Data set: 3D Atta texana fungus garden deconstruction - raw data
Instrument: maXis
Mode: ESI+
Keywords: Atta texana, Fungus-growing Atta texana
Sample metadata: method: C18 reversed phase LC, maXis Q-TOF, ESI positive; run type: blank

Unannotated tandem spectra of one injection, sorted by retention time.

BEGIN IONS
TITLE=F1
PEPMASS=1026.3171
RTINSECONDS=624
355.0691 100
541.1188 70
542.1225 44
299.0614 41
359.0269 39
371.0968 36
429.0898 35
507.0936 26
615.1394 24
356.0727 21
430.0911 20
300.0579 19
467.0947 19
167.0526 17
543.1205 17
1023.2079 16
239.0948 16
445.1177 15
373.0898 15
415.0372 14
616.1398 13
357.0666 13
508.0964 12
468.0988 12
1024.2268 11
446.1179 10
360.0301 10
372.1006 9
END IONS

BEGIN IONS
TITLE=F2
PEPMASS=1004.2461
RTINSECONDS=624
355.0696 100
1004.2439 94
357.0672 73
356.0691 71
299.0613 49
359.0285 48
371.1013 45
373.0975 40
372.1018 35
431.0866 32
429.0894 30
361.0253 30
360.0294 28
358.0672 27
430.0880 26
300.0622 25
301.0592 25
223.0629 20
285.0083 17
167.0549 15
432.0893 15
447.1183 14
445.1191 14
225.0438 13
375.0810 13
374.0911 12
239.0957 9
297.0822 8
END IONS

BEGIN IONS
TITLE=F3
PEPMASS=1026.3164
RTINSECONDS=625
355.0673 100
541.1176 93
359.0265 58
542.1175 52
299.0637 40
615.1395 34
543.1206 34
429.0823 31
371.1010 29
507.0938 26
356.0749 25
433.0734 24
445.1151 23
508.1063 21
430.0858 20
467.1018 20
239.0955 18
1023.2172 17
223.0645 17
225.0488 15
285.0108 15
373.0797 14
544.1139 13
468.0979 12
616.1400 12
1022.2327 12
581.1122 11
374.0819 11
END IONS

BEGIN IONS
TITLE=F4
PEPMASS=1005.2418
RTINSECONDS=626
1003.2407 100
1005.2413 83
356.0708 43
357.0671 41
355.0692 40
371.0985 23
373.0982 21
299.0615 20
361.0270 17
372.1008 17
359.0265 15
358.0660 15
431.0861 14
301.0583 13
360.0277 13
374.0949 12
223.0636 12
430.0872 12
300.0610 11
359.0614 10
432.0839 10
429.0881 9
167.0544 8
447.1175 8
362.0243 8
225.0417 7
302.0623 7
375.0885 7
END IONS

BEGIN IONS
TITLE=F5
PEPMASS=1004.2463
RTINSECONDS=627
355.0699 100
357.0679 75
356.0691 75
1004.2418 57
299.0616 47
359.0273 39
361.0242 37
300.0612 31
373.0967 30
431.0870 29
371.0998 29
285.0090 24
360.0282 24
429.0900 22
358.0677 22
430.0907 21
301.0605 21
372.1026 17
223.0626 16
374.0941 13
432.0854 13
167.0552 11
225.0587 11
239.0923 10
362.0257 10
445.1196 10
225.0446 9
446.1211 9
END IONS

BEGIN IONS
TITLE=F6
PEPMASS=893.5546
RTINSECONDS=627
539.2376 100
615.2580 30
893.5563 22
540.2437 18
616.2660 11
541.2462 8
583.2246 6
617.2623 4
END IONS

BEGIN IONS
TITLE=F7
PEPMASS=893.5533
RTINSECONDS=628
539.2417 100
615.2618 46
540.2411 42
893.5546 34
616.2616 12
583.2367 9
541.2518 8
225.0383 6
239.0931 5
679.6160 4
300.0661 4
299.0572 4
END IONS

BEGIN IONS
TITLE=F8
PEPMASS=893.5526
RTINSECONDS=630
539.2385 100
540.2462 49
893.5476 38
615.2642 28
239.0873 16
616.2680 15
583.2117 11
225.0399 11
240.0941 9
614.2458 8
355.0735 7
299.0608 7
538.2391 7
151.0357 6
168.1123 6
420.0089 6
680.6138 6
296.1983 5
425.3747 5
105.0680 5
679.6140 5
406.3490 5
177.1263 4
END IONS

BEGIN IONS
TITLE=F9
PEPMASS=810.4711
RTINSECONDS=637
294.9058 100
336.9522 53
354.9641 31
368.9789 30
379.0010 30
350.9664 27
337.9524 24
393.0164 24
411.0239 23
296.9070 20
312.9153 19
394.0166 14
397.0108 13
351.9696 13
356.9632 12
381.0023 12
295.8991 11
412.0234 11
335.9253 9
352.9542 7
442.0612 7
370.9818 7
313.9254 7
417.0133 6
299.0641 6
135.0865 6
355.9592 6
435.0579 5
END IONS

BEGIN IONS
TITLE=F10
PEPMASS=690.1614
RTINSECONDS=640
361.0277 100
690.1586 87
362.0280 56
360.0297 54
239.0957 51
167.0556 46
359.0287 41
357.0692 40
241.0907 40
225.0431 36
240.0957 34
431.0855 32
356.0696 29
432.0866 27
301.0588 26
363.0253 25
358.0677 25
227.0399 23
226.0419 22
299.0612 21
430.0881 19
287.0083 19
285.0085 18
343.0158 17
355.0680 17
433.0891 16
359.0601 15
420.9948 15
END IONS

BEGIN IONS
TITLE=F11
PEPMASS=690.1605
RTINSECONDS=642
361.0262 100
690.1583 88
362.0269 63
239.0948 57
359.0294 55
360.0296 53
357.0674 46
225.0424 42
431.0865 41
240.0965 38
241.0918 36
432.0879 34
167.0550 32
363.0249 31
301.0597 31
227.0405 30
358.0688 29
430.0906 23
356.0709 22
287.0079 21
226.0438 20
433.0878 20
299.0616 19
355.0710 19
300.0636 18
285.0105 18
302.0604 17
169.0506 15
END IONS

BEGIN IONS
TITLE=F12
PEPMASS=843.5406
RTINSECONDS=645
565.2441 100
566.2484 57
503.2387 40
504.2474 29
521.2547 19
567.2532 13
843.5386 10
505.2836 6
383.0744 5
841.2244 4
677.4654 4
231.2052 4
295.2467 4
357.0366 4
491.2032 4
545.0117 4
401.2705 4
END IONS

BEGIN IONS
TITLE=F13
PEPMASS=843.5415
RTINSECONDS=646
565.2419 100
503.2414 48
566.2489 47
504.2488 23
567.2548 9
505.2457 8
564.2343 8
491.2192 5
521.2594 5
564.1542 4
249.1167 4
522.2793 4
225.0469 4
477.2551 4
841.2481 3
475.2470 3
502.7650 3
END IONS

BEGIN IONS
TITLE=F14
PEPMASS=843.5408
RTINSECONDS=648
565.2426 100
503.2411 70
566.2481 27
504.2449 27
567.2495 11
521.2593 8
505.2303 5
492.2244 5
564.2408 4
491.2070 3
END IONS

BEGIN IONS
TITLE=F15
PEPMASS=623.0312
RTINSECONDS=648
623.0349 100
540.0035 98
558.0131 47
477.9837 35
455.9881 27
475.9850 23
457.9915 20
393.9661 19
331.9527 17
395.9628 17
289.9496 17
540.9994 11
351.9629 11
391.9816 10
146.0036 9
185.9609 9
204.9722 9
519.9994 9
195.0924 8
621.5195 8
354.9517 8
182.9642 8
357.1607 8
263.9141 8
476.0289 8
267.9461 7
287.0804 7
287.9465 7
END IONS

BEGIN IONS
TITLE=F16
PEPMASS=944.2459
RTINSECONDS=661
355.0698 100
237.0788 94
357.0675 88
356.0700 78
299.0623 61
359.0296 50
239.0785 49
238.0811 45
360.0296 43
944.2402 39
361.0263 36
371.0996 33
358.0666 32
301.0583 31
429.0876 31
300.0616 31
430.0894 30
431.0875 29
373.0982 28
223.0632 25
285.0108 23
372.1023 19
375.0795 18
167.0550 17
362.0291 16
225.0428 15
374.0893 15
447.1183 13
END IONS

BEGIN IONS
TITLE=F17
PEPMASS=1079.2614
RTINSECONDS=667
355.0706 100
357.0681 94
1077.2668 58
356.0711 56
1079.2581 53
299.0617 47
371.1017 44
373.1024 44
372.0993 35
358.0658 35
361.0245 33
301.0595 32
359.0289 32
430.0880 32
300.0601 29
432.0866 25
429.0913 24
374.0997 23
431.0890 23
375.0821 21
285.0108 21
223.0636 20
360.0295 19
359.0633 19
363.0287 19
362.0311 18
239.0938 18
447.1205 16
END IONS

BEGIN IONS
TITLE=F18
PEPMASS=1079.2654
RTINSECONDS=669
357.0675 100
355.0720 96
1079.2563 79
356.0707 71
1077.2577 67
371.0986 46
361.0236 46
359.0283 43
301.0607 43
373.0937 42
372.1004 39
299.0648 33
300.0638 33
431.0840 32
360.0328 30
432.0871 28
358.0713 27
445.1191 25
429.0880 22
167.0569 21
447.1168 19
362.0249 18
223.0634 17
374.0969 17
225.0593 16
297.0807 15
430.0883 15
446.1172 13
END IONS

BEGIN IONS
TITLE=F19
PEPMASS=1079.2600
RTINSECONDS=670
355.0697 100
357.0682 89
356.0688 63
372.1040 61
1077.2639 60
1079.2662 59
371.1043 56
299.0686 51
301.0619 50
361.0269 50
373.0992 48
358.0655 46
300.0624 37
360.0282 36
359.0286 34
285.0101 34
429.0882 33
447.1197 32
362.0204 28
432.0901 28
430.0913 27
223.0666 24
431.0839 23
167.0557 23
374.0938 23
297.0806 22
239.0915 18
359.0712 17
END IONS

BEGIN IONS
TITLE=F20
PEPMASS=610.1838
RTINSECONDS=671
355.0705 100
299.0632 67
239.0963 51
167.0550 39
356.0700 26
285.0089 26
286.0128 18
225.0410 17
357.0695 15
300.0605 15
418.9914 14
419.9899 13
281.0519 11
221.0871 10
400.9872 9
415.0388 9
266.9963 9
373.0762 9
344.9763 8
301.0684 8
303.0163 7
304.0278 6
242.0963 6
417.0356 5
369.9931 5
449.2054 5
282.2744 5
297.1904 5
END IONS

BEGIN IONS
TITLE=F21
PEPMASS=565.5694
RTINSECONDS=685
282.2798 100
310.3116 66
299.3065 20
281.2924 16
311.3113 15
283.2805 12
309.3246 9
327.3347 7
300.3074 5
267.2635 4
312.3189 4
562.4197 4
284.2867 3
419.8543 3
299.1647 3
END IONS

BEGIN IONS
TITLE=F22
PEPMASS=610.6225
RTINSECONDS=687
310.3103 100
282.2784 96
299.3036 24
327.3362 21
355.0714 20
309.3270 19
283.2809 16
281.2952 16
299.0628 13
311.3138 13
565.5672 11
285.0075 10
239.0919 8
356.0672 6
300.3172 6
167.0566 6
328.3395 5
357.0703 5
418.9998 5
241.0907 4
566.5679 4
419.9959 4
300.0648 3
149.0427 3
END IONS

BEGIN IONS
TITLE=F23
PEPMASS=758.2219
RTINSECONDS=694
299.0606 100
359.0275 59
239.0948 46
167.0552 40
355.0688 29
415.0359 28
225.0419 27
300.0611 25
429.0867 21
360.0289 17
301.0573 13
281.0503 13
344.9764 12
503.1054 11
361.0251 11
149.0442 10
356.0710 10
416.0380 9
240.0953 9
285.0080 8
430.0903 8
417.0333 7
341.0155 7
221.0828 6
168.0546 5
226.0436 5
504.1053 5
505.1050 5
END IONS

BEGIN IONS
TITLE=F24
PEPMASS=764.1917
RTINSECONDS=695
299.0612 100
300.0629 84
301.0594 80
239.0952 64
361.0261 61
167.0544 50
359.0280 42
360.0289 37
225.0423 36
241.0948 31
302.0583 29
240.0963 27
356.0688 27
431.0870 25
362.0224 23
355.0694 20
417.0351 19
357.0690 19
415.0362 19
227.0408 17
418.0328 16
505.1047 16
430.0889 15
169.0514 15
281.0496 15
345.9774 14
168.0566 14
221.0831 14
END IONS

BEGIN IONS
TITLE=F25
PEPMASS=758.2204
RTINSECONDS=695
299.0618 100
359.0287 55
167.0554 41
239.0949 40
355.0697 29
415.0369 27
225.0431 26
300.0620 25
360.0287 17
429.0887 17
281.0517 14
301.0600 13
344.9761 12
416.0362 12
361.0258 11
503.1076 11
149.0448 9
285.0097 9
356.0703 8
240.0947 8
430.0888 8
341.0179 7
221.0846 6
417.0361 6
357.0673 6
226.0433 5
504.1083 5
431.0853 4
END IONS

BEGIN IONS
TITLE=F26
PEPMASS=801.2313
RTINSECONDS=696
299.0609 100
359.0294 52
167.0542 42
239.0927 41
300.0634 30
225.0433 27
415.0365 22
360.0275 19
429.0894 17
355.0690 16
301.0613 14
281.0489 14
503.1090 13
416.0429 13
341.0152 9
504.1017 8
356.0722 7
168.0540 7
361.0272 7
240.0920 7
430.0818 6
344.9791 6
431.0921 6
302.0517 5
149.0500 5
190.0716 5
241.0916 5
357.0673 5
END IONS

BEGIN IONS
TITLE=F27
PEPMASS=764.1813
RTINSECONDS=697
299.0619 100
301.0604 91
167.0551 79
764.1806 76
300.0627 64
361.0266 63
239.0943 49
359.0284 47
225.0430 36
360.0285 34
357.0685 33
241.0941 31
302.0582 29
417.0374 28
240.0946 28
362.0267 24
505.1074 24
431.0872 22
227.0402 21
356.0711 20
168.0581 19
149.0439 18
415.0357 17
283.0493 16
355.0714 16
416.0324 15
169.0528 15
346.9758 14
END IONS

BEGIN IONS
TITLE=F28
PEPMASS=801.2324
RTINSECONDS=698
299.0618 100
359.0285 48
167.0562 39
300.0603 32
239.0945 30
225.0439 25
415.0388 22
360.0331 16
355.0682 16
361.0270 16
301.0557 15
281.0485 12
429.0941 12
356.0670 10
285.0079 8
341.0198 8
240.0966 8
241.0940 7
344.9763 7
503.1084 7
357.0667 6
417.0332 6
431.0842 6
504.1158 6
416.0370 6
226.0425 5
283.0443 5
168.0531 4
END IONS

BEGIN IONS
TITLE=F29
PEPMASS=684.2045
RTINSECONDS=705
359.0262 100
167.0550 57
239.0984 43
355.0700 42
285.0088 37
225.0428 35
361.0341 34
299.0623 30
429.0872 28
360.0276 25
430.0898 23
341.0162 21
223.0579 18
418.9932 16
287.0074 14
232.1782 14
268.9754 14
241.0950 13
281.0531 12
240.0919 12
415.0421 12
356.0704 12
226.0467 12
149.0438 11
303.0166 11
406.3532 11
258.2349 11
343.0108 10
END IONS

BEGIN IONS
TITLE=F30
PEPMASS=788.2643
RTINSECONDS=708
237.0790 100
238.0787 17
239.0762 11
719.5956 7
311.0994 6
223.0596 4
720.6124 3
312.0999 3
END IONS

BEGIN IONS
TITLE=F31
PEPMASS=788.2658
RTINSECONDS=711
237.0781 100
238.0795 23
239.0827 13
311.0976 5
719.5924 4
END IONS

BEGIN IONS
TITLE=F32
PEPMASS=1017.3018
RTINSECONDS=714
355.0688 100
237.0794 98
356.0706 75
299.0621 59
359.0293 53
357.0688 47
371.1025 44
429.0871 37
373.0955 31
360.0293 30
372.1006 29
239.0873 28
238.0808 27
430.0877 25
223.0631 24
300.0627 24
361.0245 24
431.0878 22
167.0560 20
358.0648 19
301.0601 18
447.1150 15
225.0430 14
445.1219 14
285.0117 14
374.0889 13
303.0225 13
415.0288 13
END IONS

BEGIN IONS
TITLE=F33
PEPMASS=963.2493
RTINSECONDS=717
299.0610 100
355.0712 99
359.0279 83
239.0943 74
167.0547 61
225.0393 47
285.0140 40
360.0283 38
240.0961 31
341.0197 25
356.0677 24
415.0385 23
281.0519 19
344.9803 16
430.0862 15
300.0605 15
301.0620 14
361.0279 14
429.0909 13
374.0895 13
373.0750 13
418.9915 12
149.0457 12
357.0674 12
431.0756 8
223.0679 7
282.0543 7
251.0126 7
END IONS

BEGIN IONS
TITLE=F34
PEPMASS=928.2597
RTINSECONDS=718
355.0710 100
357.0687 60
299.0625 54
356.0716 43
359.0280 36
371.1025 29
301.0584 27
373.0940 23
360.0300 23
361.0251 22
431.0881 22
300.0624 22
358.0728 20
928.2472 19
223.0657 16
372.1035 16
285.0096 16
362.0238 14
429.0932 13
169.0536 13
432.0938 11
167.0553 11
375.0828 11
447.1119 11
225.0383 10
376.0806 9
303.0184 9
287.0087 8
END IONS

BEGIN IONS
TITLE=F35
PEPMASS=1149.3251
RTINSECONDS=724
355.0700 100
371.1009 54
359.0298 43
357.0692 41
356.0722 38
429.0861 38
299.0601 37
372.1016 23
430.0922 19
373.0903 18
431.0902 18
446.1181 16
300.0656 15
503.1113 15
225.0476 14
445.1178 14
301.0641 12
297.0797 11
223.0642 11
358.0709 10
285.0129 8
360.0312 8
361.0367 8
167.0561 8
447.1241 8
374.0886 8
169.0509 8
239.1026 7
END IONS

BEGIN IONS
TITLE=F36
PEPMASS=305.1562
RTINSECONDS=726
305.1567 100
303.1426 5
109.0659 5
168.0652 5
261.1989 5
176.0649 5
189.1146 4
267.1081 4
303.1758 4
145.0984 4
END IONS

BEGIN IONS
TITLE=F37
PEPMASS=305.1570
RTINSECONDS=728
305.1586 100
166.1333 5
175.1516 4
266.0826 4
END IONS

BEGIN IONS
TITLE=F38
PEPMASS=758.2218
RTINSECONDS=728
299.0617 100
359.0303 57
167.0561 54
239.0963 49
300.0613 39
225.0435 38
355.0729 36
415.0389 25
429.0898 21
285.0140 20
281.0496 20
301.0569 17
341.0131 14
360.0262 13
344.9776 13
168.0552 13
226.0414 13
416.0374 13
503.1122 11
361.0235 9
147.0655 8
241.0862 8
240.0880 8
149.0444 7
504.1105 7
169.0551 7
356.0824 6
431.0840 6
END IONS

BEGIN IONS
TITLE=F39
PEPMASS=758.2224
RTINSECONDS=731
299.0614 100
359.0264 64
167.0545 54
239.0947 41
355.0690 34
225.0418 32
300.0612 24
415.0358 24
281.0551 21
360.0261 20
429.0881 20
301.0629 17
341.0113 15
226.0449 13
417.0284 12
184.0734 12
344.9777 11
149.0432 10
168.0554 10
416.0255 10
430.0919 10
240.0955 9
431.0949 8
361.0236 8
221.0825 7
356.0668 6
285.0056 6
433.0500 6
END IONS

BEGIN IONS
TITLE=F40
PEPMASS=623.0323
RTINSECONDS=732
540.0062 100
623.0325 100
477.9911 38
558.0195 34
475.9931 22
393.9675 21
413.9763 17
455.9885 16
331.9513 14
541.0096 13
415.9725 12
457.9823 10
269.9363 8
478.9881 7
351.9550 7
291.9367 7
290.9332 6
373.9621 6
287.9496 6
289.9457 6
391.9727 6
309.9561 5
353.9560 5
559.0168 4
333.9510 4
290.0048 4
329.9561 4
END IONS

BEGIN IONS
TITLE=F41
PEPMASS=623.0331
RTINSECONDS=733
540.0055 100
623.0313 96
558.0150 39
477.9897 38
475.9944 29
455.9857 26
393.9701 23
415.9757 19
351.9613 14
541.0049 13
331.9489 12
413.9741 11
329.9549 7
353.9522 7
291.9318 6
478.9957 6
394.9787 6
191.9591 5
457.9880 5
411.9862 5
227.9853 5
414.9807 5
373.9656 4
416.9539 4
287.9446 4
602.0100 4
307.9540 4
125.9919 4
END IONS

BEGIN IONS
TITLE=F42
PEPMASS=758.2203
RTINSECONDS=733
299.0613 100
359.0285 68
415.0341 40
184.0734 38
167.0570 34
239.0939 33
355.0703 29
300.0634 24
360.0272 24
225.0419 19
430.0882 19
301.0601 17
281.0524 17
575.4969 13
344.9746 12
241.0987 12
429.0803 11
356.0708 10
503.1091 9
227.0429 9
361.0286 9
418.9965 9
226.0471 9
221.0795 9
226.9478 8
147.0650 8
505.1112 8
295.1046 8
END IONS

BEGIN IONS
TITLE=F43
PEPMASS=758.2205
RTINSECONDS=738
299.0621 100
359.0294 56
239.0944 49
167.0547 41
415.0363 32
225.0428 29
355.0698 25
300.0622 23
360.0271 19
429.0888 18
344.9790 15
281.0509 12
221.0843 10
416.0378 10
301.0578 9
356.0706 9
503.1091 9
240.0952 9
149.0438 9
361.0280 9
285.0092 9
430.0898 9
168.0560 7
357.0670 7
341.0150 7
226.0415 6
504.1127 5
431.0851 5
END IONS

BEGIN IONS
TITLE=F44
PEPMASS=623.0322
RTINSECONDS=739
623.0309 100
540.0035 96
477.9881 44
558.0119 33
455.9879 32
475.9944 23
393.9696 17
413.9743 16
415.9722 11
269.9354 11
331.9510 11
289.9416 9
541.0074 8
478.9745 7
290.9265 6
333.9466 6
351.9617 6
395.9621 5
394.9665 5
457.9717 4
373.9600 4
542.0123 4
349.9579 4
332.9402 4
391.9736 4
309.9531 4
354.9394 4
352.9413 4
END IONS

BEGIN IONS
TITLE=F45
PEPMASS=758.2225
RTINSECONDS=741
299.0616 100
359.0283 64
239.0946 44
167.0552 42
225.0430 36
355.0706 29
300.0634 25
415.0371 24
360.0280 19
429.0901 19
301.0595 16
281.0505 13
361.0285 12
240.0957 12
503.1067 11
344.9768 10
416.0380 10
356.0688 9
430.0913 8
285.0101 7
341.0163 7
417.0322 7
226.0434 6
241.0907 5
168.0549 5
221.0834 5
357.0688 5
149.0455 5
END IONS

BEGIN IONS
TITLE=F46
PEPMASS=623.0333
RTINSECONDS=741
540.0061 100
623.0327 86
558.0175 32
477.9887 30
393.9716 20
475.9930 19
455.9869 18
541.0140 15
415.9743 14
351.9571 10
331.9529 9
413.9723 9
457.9849 8
204.9760 7
373.9615 6
353.9525 6
291.9344 6
478.9911 5
289.9400 5
274.9342 4
290.9256 4
287.9487 4
329.9533 4
349.9612 4
371.9695 4
559.0201 4
395.9662 4
248.9785 3
END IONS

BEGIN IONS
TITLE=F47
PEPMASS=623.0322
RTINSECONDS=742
540.0076 100
623.0317 86
477.9880 40
558.0151 32
475.9969 24
455.9858 23
393.9703 22
415.9730 18
413.9721 15
541.0085 15
351.9590 12
331.9549 12
289.9417 8
333.9546 8
269.9333 6
329.9605 6
457.9847 5
391.9757 5
416.9601 4
287.9459 4
373.9626 4
349.9687 4
311.9460 4
352.9424 4
267.9382 4
478.9907 3
254.9274 3
353.9561 3
END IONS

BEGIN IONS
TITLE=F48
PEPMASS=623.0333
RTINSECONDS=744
540.0057 100
623.0309 80
477.9887 37
558.0156 31
393.9683 28
475.9947 25
455.9867 20
413.9757 17
415.9733 15
331.9538 13
541.0074 13
351.9614 11
290.9260 9
289.9412 8
333.9479 7
329.9559 7
457.9823 6
353.9549 6
478.9880 6
269.9352 5
349.9635 5
395.9672 5
373.9662 5
291.9396 5
245.9375 5
204.9755 4
287.9450 4
559.0201 4
END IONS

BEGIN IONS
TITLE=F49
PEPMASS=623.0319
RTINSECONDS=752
540.0061 100
623.0323 94
477.9893 43
558.0169 36
475.9935 23
393.9706 21
455.9882 20
413.9777 15
541.0089 14
415.9736 13
331.9534 12
351.9601 8
457.9861 7
373.9646 6
478.9867 5
353.9548 5
291.9415 5
289.9432 4
269.9379 4
287.9480 4
333.9499 4
290.9297 4
329.9611 4
125.9924 4
END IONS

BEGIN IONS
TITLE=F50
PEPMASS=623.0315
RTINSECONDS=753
540.0050 100
623.0325 99
477.9887 38
558.0174 35
475.9943 26
393.9699 23
455.9875 20
413.9779 15
541.0074 14
331.9538 13
415.9736 13
351.9615 9
289.9446 8
457.9836 7
353.9554 6
291.9374 6
373.9640 5
290.9276 5
395.9639 5
478.9867 5
287.9470 4
329.9602 4
602.0223 4
269.9372 4
391.9719 4
559.0190 4
333.9498 4
END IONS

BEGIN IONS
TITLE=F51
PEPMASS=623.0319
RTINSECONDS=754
540.0054 100
623.0320 82
477.9891 42
558.0156 34
393.9701 24
455.9882 22
475.9933 20
413.9753 16
331.9546 13
415.9725 13
541.0089 12
351.9595 12
289.9423 9
457.9820 6
478.9892 6
395.9655 6
287.9478 5
373.9617 5
311.9477 5
353.9548 5
290.9289 4
333.9474 4
309.9507 4
204.9731 4
352.9442 4
411.9823 4
269.9373 4
349.9655 4
END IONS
